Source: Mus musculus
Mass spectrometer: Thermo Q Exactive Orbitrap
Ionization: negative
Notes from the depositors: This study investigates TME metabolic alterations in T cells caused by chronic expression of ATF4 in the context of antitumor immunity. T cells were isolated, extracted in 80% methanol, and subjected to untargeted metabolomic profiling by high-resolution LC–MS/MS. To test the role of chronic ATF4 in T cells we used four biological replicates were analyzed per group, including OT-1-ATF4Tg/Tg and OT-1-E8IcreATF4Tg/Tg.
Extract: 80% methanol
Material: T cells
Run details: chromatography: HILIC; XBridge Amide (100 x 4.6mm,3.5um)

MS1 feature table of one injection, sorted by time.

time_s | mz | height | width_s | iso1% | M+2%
642 | 580.0472 | 3.7e4 | 13 | - | -
642 | 78.9862 | 3.6e4 | 10 | - | -
642 | 173.1184 | 3.4e4 | 43 | - | -
642 | 146.9831 | 2.9e4 | 47 | - | -
642 | 188.0926 | 2.8e4 | 10 | - | -
642 | 175.0612 | 2.7e4 | 28 | - | -
642 | 193.0617 | 2.6e4 | 17 | - | -
644 | 88.9361 | 3.1e5 | 28 | - | -
644 | 89.0469 | 2.9e5 | 10 | - | -
644 | 131.0843 | 2.2e5 | 22 | - | -
644 | 116.0674 | 1.5e5 | 13 | - | -
644 | 153.0670 | 1.2e5 | 282 | - | -
644 | 596.0211 | 5.0e4 | 10 | - | -
644 | 383.1148 | 4.2e4 | 8 | - | -
644 | 230.0070 | 4.1e4 | 13 | - | -
644 | 156.0051 | 3.6e4 | 52 | - | -
644 | 133.0554 | 3.5e4 | 22 | - | -
644 | 156.0304 | 3.5e4 | 25 | - | -
644 | 251.9888 | 3.4e4 | 12 | - | -
646 | 65.0144 | 4.4e5 | 297 | - | -
646 | 89.1126 | 3.8e5 | 10 | - | -
646 | 130.2428 | 2.8e5 | 10 | - | -
646 | 129.0323 | 4.7e4 | 7 | - | -
646 | 129.0952 | 3.6e4 | 109 | - | -
647 | 186.0384 | 7.4e4 | 18 | - | -
647 | 214.0334 | 6.4e4 | 17 | - | -
647 | 202.0122 | 6.0e4 | 17 | - | -
647 | 92.0116 | 4.3e4 | 35 | - | -
647 | 123.0087 | 4.1e4 | 52 | - | -
647 | 130.9572 | 4.1e4 | 43 | - | -
647 | 214.1447 | 3.2e4 | 37 | - | -
647 | 179.0827 | 3.1e4 | 35 | - | -
649 | 113.0356 | 4.1e5 | 18 | 6 | -
649 | 213.0492 | 1.8e5 | 18 | - | -
649 | 95.0251 | 8.6e4 | 88 | - | -
649 | 149.0649 | 7.1e4 | 135 | - | -
649 | 326.1107 | 6.6e4 | 75 | - | -
649 | 227.0048 | 6.2e4 | 22 | - | -
649 | 141.0226 | 5.4e4 | 23 | - | -
649 | 167.0228 | 4.9e4 | 15 | - | -
651 | 130.1035 | 1.3e5 | 22 | - | -
651 | 229.0230 | 1.1e5 | 23 | - | -
651 | 241.2171 | 9.6e4 | 175 | - | -
651 | 373.1005 | 5.9e4 | 12 | - | -
651 | 204.9786 | 4.0e4 | 25 | - | -
651 | 207.0888 | 3.9e4 | 43 | - | -
652 | 130.0826 | 4.9e5 | 20 | - | -
652 | 114.0197 | 2.8e5 | 27 | - | -
652 | 116.0677 | 1.4e5 | 20 | - | -
652 | 189.0049 | 6.8e4 | 22 | - | -
652 | 132.0431 | 6.1e4 | 12 | - | -
652 | 141.0125 | 4.6e4 | 8 | - | -
652 | 191.0196 | 3.8e4 | 15 | - | -
652 | 138.0307 | 3.6e4 | 50 | - | -
652 | 116.9286 | 2.6e4 | 22 | - | -
654 | 89.0474 | 3.0e5 | 27 | - | -
654 | 130.1274 | 2.2e5 | 27 | - | -
654 | 177.0405 | 2.1e5 | 264 | - | -
654 | 89.0351 | 8.5e4 | 20 | - | -
654 | 116.1050 | 7.4e4 | 32 | - | -
656 | 191.0561 | 1.2e5 | 292 | - | -
656 | 112.9373 | 6.1e4 | 10 | - | -
656 | 100.0403 | 4.4e4 | 20 | - | -
656 | 185.0568 | 3.5e4 | 23 | - | -
656 | 82.0300 | 3.1e4 | 15 | - | -
656 | 258.0382 | 2.6e4 | 10 | - | -
657 | 628.0583 | 1.6e5 | 13 | 23 | -
657 | 116.2027 | 9.1e4 | 22 | - | -
657 | 67.3443 | 4.3e4 | 10 | - | -
657 | 190.0545 | 4.1e4 | 45 | - | -
657 | 101.0607 | 3.9e4 | 22 | - | -
657 | 207.0508 | 3.7e4 | 28 | - | -
657 | 293.1757 | 3.2e4 | 48 | - | -
659 | 174.0884 | 2.7e5 | 17 | - | -
659 | 130.1283 | 2.1e5 | 7 | - | -
659 | 644.0325 | 1.8e5 | 17 | 25 | -
659 | 116.0676 | 1.6e5 | 23 | - | -
659 | 128.0303 | 1.0e5 | 18 | - | -
659 | 119.0305 | 8.0e4 | 152 | - | -
659 | 172.0615 | 4.2e4 | 53 | - | -
659 | 295.1401 | 4.1e4 | 45 | - | -
659 | 123.0201 | 3.6e4 | 17 | - | -
661 | 129.0510 | 8.2e4 | 62 | - | -
661 | 131.0663 | 5.9e4 | 40 | - | -
661 | 77.0156 | 4.6e4 | 28 | - | -
661 | 143.1076 | 3.3e4 | 23 | - | -
661 | 89.0087 | 2.8e4 | 25 | - | -
661 | 208.9346 | 2.8e4 | 7 | - | -
662 | 89.0475 | 2.9e5 | 12 | - | -
662 | 88.9884 | 1.3e5 | 20 | - | -
662 | 85.0662 | 2.9e4 | 40 | - | -
662 | 61.0204 | 2.7e4 | 25 | - | -
664 | 117.0557 | 3.8e5 | 162 | - | -
664 | 89.0339 | 1.8e5 | 25 | - | -
664 | 130.1038 | 1.2e5 | 23 | - | -
664 | 238.8916 | 1.1e5 | 7 | - | -
664 | 99.0063 | 1.0e5 | 129 | - | -
664 | 110.0247 | 1.0e5 | 276 | - | -
664 | 89.0130 | 5.2e4 | 33 | - | -
664 | 129.0324 | 5.0e4 | 13 | - | -
